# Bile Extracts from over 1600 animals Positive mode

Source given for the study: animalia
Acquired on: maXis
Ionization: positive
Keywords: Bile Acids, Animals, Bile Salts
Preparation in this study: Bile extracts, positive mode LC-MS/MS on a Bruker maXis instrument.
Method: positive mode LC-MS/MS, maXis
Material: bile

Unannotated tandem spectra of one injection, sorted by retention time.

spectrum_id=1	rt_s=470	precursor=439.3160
109.046: 3.8
135.124: 3.7
174.130: 3.5
184.074: 3.6
219.177: 5.0
267.271: 3.4
385.261: 3.6
397.230: 5.9
399.271: 3.5
417.296: 3.4
437.338: 3.3
439.313: 100.0

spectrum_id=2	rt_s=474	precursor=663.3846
184.073: 20.9
261.036: 100.0
262.040: 12.0

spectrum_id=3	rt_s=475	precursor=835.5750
184.071: 32.3
207.994: 5.4
208.208: 6.8
219.170: 4.2
226.953: 13.6
236.236: 5.6
362.934: 5.2
413.205: 11.5
441.335: 5.4
443.333: 5.4
477.348: 4.9
604.114: 4.2
639.438: 5.4
652.600: 10.1
653.602: 8.2
698.538: 5.9
776.587: 4.4
835.575: 100.0

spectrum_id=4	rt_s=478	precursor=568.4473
203.146: 4.3
219.174: 100.0
220.176: 12.9
261.034: 3.6
332.271: 3.9
350.221: 3.3
350.280: 31.2
351.278: 7.4
362.277: 35.1
363.282: 9.7
568.440: 8.8

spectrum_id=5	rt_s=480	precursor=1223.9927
423.321: 100.0
424.324: 29.7
425.328: 4.2
441.332: 32.1
442.335: 9.9
464.347: 4.0
823.658: 5.9
824.659: 3.6

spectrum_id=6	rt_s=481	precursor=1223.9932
423.321: 100.0
424.324: 26.5
425.331: 4.7
441.333: 36.2
442.339: 11.0
464.345: 7.4
823.655: 4.7

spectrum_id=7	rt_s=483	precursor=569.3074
219.174: 34.9
261.036: 100.0
262.041: 13.5
275.056: 4.4
312.315: 3.7
350.271: 8.0
362.273: 15.8
363.275: 7.4

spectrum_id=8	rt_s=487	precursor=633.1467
147.114: 1.3
184.074: 1.4
209.119: 1.3
223.061: 3.1
225.053: 1.3
226.949: 3.0
227.026: 1.6
299.054: 1.7
301.062: 1.9
329.248: 1.3
355.075: 2.5
357.067: 4.3
360.022: 1.4
429.297: 1.8
631.380: 1.3
631.446: 3.1
631.553: 1.5
633.145: 100.0

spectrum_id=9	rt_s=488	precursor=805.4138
184.072: 100.0
185.075: 10.6
200.955: 15.3
261.026: 27.5
395.323: 9.7
401.339: 39.5
402.339: 15.1
413.210: 11.1
413.264: 40.3
414.273: 15.6
415.276: 8.8
437.184: 9.0
685.364: 27.1
686.369: 9.3
745.392: 26.4
746.402: 12.7
803.519: 9.4
805.411: 75.2

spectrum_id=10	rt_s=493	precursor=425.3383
97.063: 6.5
125.134: 5.6
133.104: 9.2
158.966: 5.9
184.066: 9.8
218.917: 5.4
219.177: 6.1
423.238: 7.6
423.270: 9.4
423.319: 29.8
425.336: 100.0

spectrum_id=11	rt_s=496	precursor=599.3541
190.921: 0.7
200.952: 2.4
203.022: 1.4
260.992: 1.4
261.038: 13.4
262.012: 1.0
262.040: 2.7
289.049: 0.6
303.085: 0.8
307.230: 0.7
328.910: 0.6
531.351: 0.6
590.743: 0.6
596.436: 0.8
597.397: 0.7
597.426: 0.8
597.491: 0.8
599.355: 100.0

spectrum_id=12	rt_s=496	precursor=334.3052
142.994: 100.0

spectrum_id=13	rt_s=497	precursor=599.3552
149.016: 1.1
151.155: 1.0
184.037: 1.0
190.918: 1.3
197.072: 1.2
200.955: 4.1
203.027: 1.4
212.088: 1.2
229.163: 1.1
261.034: 15.3
262.051: 2.1
269.162: 1.0
300.144: 1.0
303.081: 5.4
304.083: 1.7
461.298: 1.5
597.360: 1.3
599.355: 100.0

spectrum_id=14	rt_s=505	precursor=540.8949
134.996: 5.5
148.004: 10.2
161.135: 5.3
200.953: 100.0
208.205: 11.7
226.873: 5.5
256.265: 12.4
270.986: 6.6
282.271: 5.7
284.292: 5.5
311.292: 12.9
336.926: 7.8
484.227: 8.5
484.256: 8.8
497.286: 8.0
520.268: 5.9
538.274: 6.2
539.323: 5.9

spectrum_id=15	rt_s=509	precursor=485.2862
96.075: 6.8
158.959: 9.0
184.872: 12.1
196.202: 15.4
208.204: 100.0
209.207: 18.5
226.213: 11.1
227.202: 7.5
228.225: 6.3
236.229: 9.1
242.840: 5.3
261.005: 5.6
261.039: 5.2
441.309: 7.7
444.286: 5.7
483.352: 7.7
483.388: 6.8
485.286: 47.3

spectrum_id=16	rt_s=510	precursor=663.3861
110.034: 5.6
147.122: 12.0
158.946: 5.6
184.075: 6.2
200.944: 7.6
219.177: 6.5
252.872: 13.1
261.037: 100.0
262.035: 10.6
277.216: 6.9
279.234: 11.7
410.252: 5.8
423.271: 8.4
661.375: 6.1
661.433: 8.5
661.485: 9.5
661.542: 8.8
663.381: 15.1

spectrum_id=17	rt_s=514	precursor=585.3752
134.100: 3.0
181.083: 3.1
184.887: 3.2
189.043: 2.9
203.022: 3.6
205.037: 3.2
216.929: 2.9
219.139: 2.9
242.833: 2.8
261.024: 11.2
262.030: 3.3
279.122: 2.7
350.164: 2.9
357.195: 2.9
539.418: 3.0
583.296: 4.0
583.365: 9.0
585.379: 100.0

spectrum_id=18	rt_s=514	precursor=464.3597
158.964: 4.3
162.099: 2.6
169.096: 1.9
190.920: 2.3
199.138: 2.0
200.948: 3.1
208.205: 10.0
209.208: 2.7
256.140: 4.2
257.151: 2.4
263.201: 2.4
425.333: 10.3
436.361: 2.2
448.405: 3.0
461.237: 2.2
461.353: 3.6
462.376: 2.8
464.362: 100.0

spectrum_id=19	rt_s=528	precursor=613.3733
95.088: 2.1
135.000: 1.6
200.950: 4.7
203.036: 1.7
216.922: 1.7
226.033: 1.7
226.947: 2.8
233.077: 3.1
260.986: 2.8
261.036: 22.9
262.038: 6.2
270.971: 1.5
329.172: 2.1
610.468: 1.7
610.541: 1.7
611.426: 2.9
611.517: 1.7
613.370: 100.0

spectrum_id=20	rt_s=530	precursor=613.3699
135.005: 0.8
163.030: 1.0
175.030: 0.8
178.128: 0.7
200.952: 1.7
203.036: 1.8
233.050: 0.7
261.037: 16.4
262.023: 0.9
311.300: 0.8
313.179: 0.7
345.215: 0.7
474.280: 0.6
485.365: 0.7
610.468: 0.7
610.572: 0.7
611.432: 1.9
613.368: 100.0

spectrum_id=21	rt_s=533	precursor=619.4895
233.071: 16.5
313.165: 15.6
331.957: 15.8
335.216: 20.1
336.215: 18.1
393.971: 24.4
413.976: 18.5
415.969: 24.0
475.985: 20.5
477.984: 27.1
540.010: 66.9
541.009: 24.5
558.006: 23.8
617.094: 15.1
617.434: 31.4
617.466: 57.5
617.514: 23.7
619.490: 100.0

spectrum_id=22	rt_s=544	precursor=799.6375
226.955: 5.7
405.225: 4.3
405.311: 88.9
406.313: 30.8
417.312: 100.0
418.317: 29.2
419.309: 4.2
419.348: 3.1
423.318: 19.1
424.324: 5.6
435.321: 24.0
436.331: 6.3
437.326: 3.5
446.338: 6.4

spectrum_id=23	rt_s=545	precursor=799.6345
158.961: 6.2
226.949: 6.1
252.875: 3.2
405.313: 84.0
406.311: 22.1
407.307: 4.1
417.204: 3.8
417.312: 100.0
418.317: 26.5
419.326: 7.0
423.321: 17.2
424.326: 5.8
435.236: 3.4
435.325: 20.4
436.332: 5.4
446.336: 4.2
447.344: 4.9
458.337: 5.8

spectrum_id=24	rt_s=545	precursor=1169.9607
405.236: 6.2
405.311: 100.0
406.316: 27.0
407.317: 4.7
423.257: 3.1
423.321: 23.2
424.321: 5.3
446.343: 6.9
787.635: 3.3

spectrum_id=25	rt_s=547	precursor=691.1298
158.957: 6.0
184.072: 25.6
216.928: 25.6
218.925: 11.2
226.874: 8.7
226.949: 29.6
339.192: 7.6
341.180: 8.8
352.896: 16.0
404.910: 5.5
625.420: 5.8
626.368: 5.6
657.512: 8.0
688.451: 7.5
688.530: 6.1
689.496: 12.1
689.615: 9.8
691.135: 100.0

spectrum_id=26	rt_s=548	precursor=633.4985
158.964: 37.4
166.084: 4.5
226.951: 100.0
249.137: 5.4
249.188: 6.1
259.217: 5.3
293.215: 4.4
313.280: 6.7
321.230: 7.6
349.232: 16.3
350.231: 4.5
351.206: 5.7
597.445: 4.9
598.458: 5.0
631.113: 5.4
631.432: 22.7
631.493: 40.7
633.503: 53.6

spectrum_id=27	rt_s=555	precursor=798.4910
158.970: 6.6
184.070: 4.8
200.947: 11.9
226.957: 4.2
261.024: 6.4
320.864: 4.2
388.842: 3.8
393.244: 3.8
405.312: 8.3
419.314: 4.5
437.326: 6.3
457.311: 4.2
457.355: 7.0
542.251: 46.5
543.169: 4.5
543.256: 14.4
796.554: 5.6
798.487: 100.0

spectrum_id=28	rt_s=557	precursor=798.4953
158.959: 5.9
164.921: 3.5
200.954: 6.5
216.921: 4.8
218.921: 4.2
226.933: 7.0
261.040: 6.0
319.229: 3.5
336.903: 3.7
419.324: 4.2
457.363: 8.4
458.368: 4.0
542.165: 6.3
542.252: 29.1
543.245: 13.2
544.258: 7.6
663.491: 4.3
798.488: 100.0

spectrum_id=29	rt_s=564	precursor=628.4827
167.079: 3.0
200.958: 4.2
216.921: 3.5
218.918: 5.4
226.952: 14.7
319.207: 3.7
341.196: 4.4
501.345: 3.1
559.377: 5.2
560.251: 4.5
560.497: 100.0
561.282: 3.1
561.424: 9.0
561.498: 33.7
562.501: 7.8
625.474: 3.2
625.637: 3.2
626.452: 6.2

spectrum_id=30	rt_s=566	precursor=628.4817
158.957: 6.4
200.956: 4.3
216.922: 5.6
218.921: 11.3
226.951: 10.7
261.037: 26.6
262.043: 6.5
312.301: 3.2
343.206: 3.1
349.227: 3.8
560.263: 7.1
560.395: 7.6
560.498: 100.0
561.412: 4.6
561.499: 39.4
562.497: 5.7
626.458: 4.0
626.527: 3.2

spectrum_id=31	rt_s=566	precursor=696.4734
158.965: 15.9
200.949: 7.9
216.920: 8.4
218.923: 10.1
219.138: 4.9
226.951: 34.5
261.037: 8.0
560.267: 9.4
560.419: 12.5
560.496: 100.0
561.410: 7.8
561.448: 14.7
561.494: 34.7
562.514: 6.3
631.428: 5.5
659.526: 9.5
694.604: 6.9
696.470: 4.9

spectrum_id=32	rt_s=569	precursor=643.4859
107.967: 5.5
109.095: 7.2
158.967: 10.0
175.033: 10.7
187.151: 5.5
200.954: 25.5
225.099: 6.6
226.951: 10.1
261.034: 57.7
262.031: 9.6
263.045: 12.5
301.196: 5.6
369.135: 9.6
641.410: 6.3
641.464: 6.4
641.507: 11.0
641.565: 7.4
643.482: 100.0

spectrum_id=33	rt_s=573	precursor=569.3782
158.962: 57.8
200.958: 7.3
203.032: 5.1
205.052: 3.9
219.168: 3.2
221.176: 2.8
226.951: 62.9
227.957: 5.3
228.959: 5.3
261.037: 20.9
262.036: 3.8
294.946: 8.0
436.985: 3.1
501.424: 3.6
567.406: 6.4
569.375: 100.0

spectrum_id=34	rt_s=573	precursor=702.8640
135.067: 3.9
158.961: 21.7
184.072: 3.1
216.931: 3.9
226.877: 6.1
226.951: 100.0
270.974: 3.8
294.940: 7.1
362.930: 14.5
363.917: 4.2
430.921: 3.7
633.422: 3.5
645.360: 18.6
646.366: 6.4
647.384: 4.5
699.574: 5.5
699.641: 3.6
700.696: 3.4

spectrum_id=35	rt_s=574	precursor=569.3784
131.076: 2.1
158.925: 2.5
158.965: 24.5
159.963: 3.9
160.970: 3.0
175.038: 2.2
184.887: 1.9
200.943: 4.0
226.908: 3.3
226.950: 46.9
227.937: 4.4
261.041: 17.8
284.296: 1.8
294.929: 2.3
312.321: 3.4
321.868: 1.8
362.921: 2.1
569.382: 100.0

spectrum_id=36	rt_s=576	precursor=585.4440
109.965: 4.9
135.002: 7.1
142.935: 5.0
176.053: 5.5
176.984: 4.6
200.954: 10.6
208.202: 6.1
216.929: 4.6
226.953: 11.7
244.981: 5.2
261.037: 4.8
301.205: 4.5
331.216: 11.9
334.114: 5.5
529.383: 9.4
530.382: 6.9
583.416: 5.0
585.444: 100.0

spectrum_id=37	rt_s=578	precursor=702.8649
158.965: 19.8
184.072: 4.8
226.951: 100.0
227.954: 10.5
294.933: 4.5
362.926: 8.6
377.267: 3.9
645.372: 4.4

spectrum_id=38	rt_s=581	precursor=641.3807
162.984: 3.3
200.954: 10.2
226.958: 4.1
243.952: 4.1
261.036: 100.0
262.035: 9.5
262.927: 3.5
299.122: 3.1
574.452: 7.9
574.506: 18.3
575.509: 6.9
639.465: 3.1

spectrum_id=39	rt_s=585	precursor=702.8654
134.989: 3.5
158.963: 21.0
200.950: 5.6
226.953: 100.0
228.943: 3.3
233.028: 3.2
294.944: 5.4
362.917: 10.2
430.911: 4.6
574.494: 3.1

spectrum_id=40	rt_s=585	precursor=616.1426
158.961: 12.7
167.059: 14.9
176.064: 10.0
216.922: 16.3
239.094: 15.7
241.097: 10.8
286.007: 14.2
287.008: 13.5
301.064: 19.1
302.060: 18.1
333.238: 21.5
356.063: 11.1
357.072: 17.0
358.053: 13.7
358.084: 12.5
613.484: 27.5
614.492: 24.0
616.136: 100.0

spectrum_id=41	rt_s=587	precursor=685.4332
685.136: 0.6
685.433: 100.0

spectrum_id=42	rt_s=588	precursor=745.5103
158.962: 8.1
164.920: 4.9
200.949: 100.0
201.957: 6.0
203.174: 4.8
218.923: 4.8
226.953: 18.1
270.978: 12.5
325.215: 6.2
336.922: 29.8
404.923: 9.2
675.541: 8.9
675.595: 12.0
676.596: 6.7
685.381: 8.0
685.437: 34.0
686.387: 12.2
686.453: 6.7

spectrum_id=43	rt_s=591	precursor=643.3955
200.956: 7.3
261.035: 100.0
262.041: 14.8
275.052: 48.7
276.053: 8.5
641.547: 3.1
643.388: 4.1

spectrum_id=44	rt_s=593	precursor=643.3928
134.991: 4.7
150.026: 3.5
158.967: 3.8
163.041: 4.0
200.950: 10.1
216.925: 3.5
242.935: 3.5
261.038: 100.0
262.040: 16.4
263.054: 4.0
274.993: 5.2
275.052: 54.1
276.051: 5.5
641.323: 3.5
641.365: 4.1
641.490: 4.6
641.645: 4.0
643.392: 7.0

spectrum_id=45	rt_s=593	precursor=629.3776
129.993: 4.0
135.001: 4.2
158.956: 4.8
200.960: 6.7
205.043: 5.4
216.922: 6.5
218.926: 6.0
226.955: 11.5
261.036: 100.0
262.040: 16.9
288.202: 4.1
312.281: 3.9
330.158: 3.9
347.252: 5.6
560.268: 4.0
627.459: 4.6
627.523: 6.6
629.378: 6.7

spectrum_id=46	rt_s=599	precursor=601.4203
109.036: 4.8
131.084: 4.2
147.123: 6.8
158.964: 19.0
161.131: 10.4
200.951: 24.1
226.955: 30.5
233.013: 5.9
233.034: 6.7
233.076: 100.0
234.082: 6.6
243.206: 4.3
369.333: 6.7
552.221: 4.6
598.274: 4.1
598.426: 7.6
599.524: 9.5
601.412: 18.9

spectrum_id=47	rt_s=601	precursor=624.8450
158.964: 11.4
200.949: 9.2
216.922: 22.2
218.924: 9.6
226.954: 28.4
248.985: 4.5
261.047: 4.8
292.932: 5.0
331.961: 5.3
340.360: 5.3
393.991: 4.8
477.959: 5.2
477.999: 8.6
539.910: 4.8
539.965: 4.5
540.007: 17.1
622.031: 100.0
623.031: 25.6

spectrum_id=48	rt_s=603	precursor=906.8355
158.965: 11.8
200.949: 4.3
216.926: 3.4
226.902: 7.3
226.951: 100.0
294.941: 6.3
327.144: 3.1
362.836: 3.9
362.924: 28.9
363.931: 5.7
430.856: 4.7
430.912: 27.2
464.879: 3.1
498.903: 6.5
566.896: 6.2

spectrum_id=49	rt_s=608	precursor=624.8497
158.964: 25.7
200.950: 13.6
216.922: 32.2
218.922: 9.6
226.953: 53.1
289.933: 7.3
340.348: 6.5
393.958: 7.6
455.998: 5.8
476.003: 9.2
476.996: 8.2
477.984: 9.5
540.013: 15.7
558.027: 10.4
621.929: 6.7
622.037: 100.0
622.978: 12.2
623.041: 15.8

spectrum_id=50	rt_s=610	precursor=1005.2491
158.955: 7.1
159.971: 3.4
226.950: 47.7
270.977: 4.5
336.924: 6.3
352.886: 4.2
356.066: 4.0
362.924: 13.0
430.909: 8.1
472.899: 5.5
532.860: 4.3
737.379: 3.8
798.440: 4.4
839.853: 3.4
1002.966: 4.0
1003.071: 7.4
1003.246: 89.6
1005.244: 100.0

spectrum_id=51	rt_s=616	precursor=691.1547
158.962: 13.0
184.078: 6.7
194.051: 5.1
200.949: 21.0
216.923: 25.5
218.906: 8.1
226.952: 65.3
227.957: 6.1
280.999: 7.7
285.920: 4.9
352.902: 9.2
688.601: 5.9
688.971: 6.7
689.061: 21.1
689.157: 100.0
689.535: 7.9
689.605: 5.4
691.163: 42.3

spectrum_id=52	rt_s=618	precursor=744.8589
125.008: 4.6
135.007: 4.7
161.024: 6.0
200.952: 100.0
226.952: 23.5
227.958: 5.9
270.974: 19.9
336.928: 51.9
337.929: 4.4
404.917: 4.4
406.941: 5.5
472.896: 4.3
536.437: 4.4
544.276: 4.5
609.452: 4.8
618.515: 5.3
741.657: 6.9
742.603: 5.3

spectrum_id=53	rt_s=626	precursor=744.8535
135.005: 7.3
200.951: 100.0
216.920: 7.4
226.951: 28.5
251.085: 6.2
265.965: 6.7
268.943: 7.1
270.973: 31.7
312.042: 6.4
325.204: 20.4
326.222: 7.2
336.874: 12.8
336.931: 33.9
404.919: 7.4
571.495: 6.0
675.553: 13.3
676.604: 6.1
742.664: 7.4

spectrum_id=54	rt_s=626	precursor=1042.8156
147.001: 6.6
158.967: 16.7
226.846: 7.8
226.893: 5.5
226.949: 100.0
241.072: 5.8
270.972: 6.5
294.934: 24.6
336.937: 10.0
362.924: 75.3
363.915: 6.1
430.904: 45.7
431.922: 8.8
498.900: 28.4
566.897: 13.3
634.867: 8.9
702.886: 8.5
837.011: 7.7

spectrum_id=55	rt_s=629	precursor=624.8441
158.966: 11.9
200.953: 8.4
216.924: 29.8
218.921: 4.9
226.953: 42.1
311.290: 5.4
329.953: 5.1
393.980: 5.9
413.980: 4.8
455.981: 4.6
477.985: 7.1
478.991: 5.7
540.014: 14.1
558.022: 6.5
621.925: 5.7
622.034: 100.0
623.007: 10.9
623.040: 8.8

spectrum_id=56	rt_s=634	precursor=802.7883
108.057: 5.4
158.964: 13.8
186.997: 5.3
200.951: 16.4
226.949: 100.0
243.935: 5.9
270.986: 7.0
271.973: 6.2
294.940: 5.6
312.975: 7.7
327.226: 5.4
336.929: 6.4
362.920: 18.9
430.884: 6.5
486.976: 7.0
597.478: 5.6
735.511: 5.7
799.650: 7.5

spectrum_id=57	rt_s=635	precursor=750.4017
158.962: 5.6
216.923: 11.5
226.950: 22.8
270.945: 5.0
270.975: 5.1
521.241: 4.6
617.513: 5.5
693.322: 4.9
709.196: 7.6
709.377: 100.0
710.256: 7.9
710.376: 43.8
711.210: 4.8
711.295: 7.8
711.380: 53.3
712.318: 5.1
712.383: 20.5
750.413: 5.0

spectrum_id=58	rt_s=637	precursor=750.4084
134.999: 4.4
158.966: 3.4
200.952: 4.7
216.919: 4.2
226.949: 10.9
294.942: 4.0
362.933: 3.5
616.561: 12.0
617.540: 3.5
617.575: 4.4
693.359: 3.5
709.238: 5.0
709.375: 100.0
710.380: 44.7
711.284: 6.6
711.382: 37.0
712.379: 18.8
748.556: 6.1

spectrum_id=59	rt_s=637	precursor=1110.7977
158.964: 11.0
216.910: 6.7
226.950: 100.0
294.934: 9.9
336.925: 11.0
362.922: 58.8
430.847: 20.7
430.912: 88.1
498.848: 12.4
498.900: 18.2
499.881: 7.9
514.883: 8.0
566.816: 6.8
566.885: 32.1
634.875: 17.0
702.846: 18.1
770.872: 11.2
974.468: 6.2

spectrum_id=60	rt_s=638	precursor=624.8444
158.963: 13.5
216.924: 24.9
218.915: 12.5
226.950: 29.2
236.226: 6.0
237.224: 4.7
284.916: 4.7
331.962: 5.4
340.355: 8.6
413.979: 4.8
477.991: 7.9
539.943: 4.7
539.992: 9.9
558.030: 6.3
621.915: 5.4
622.027: 100.0
622.980: 5.9
623.044: 14.8
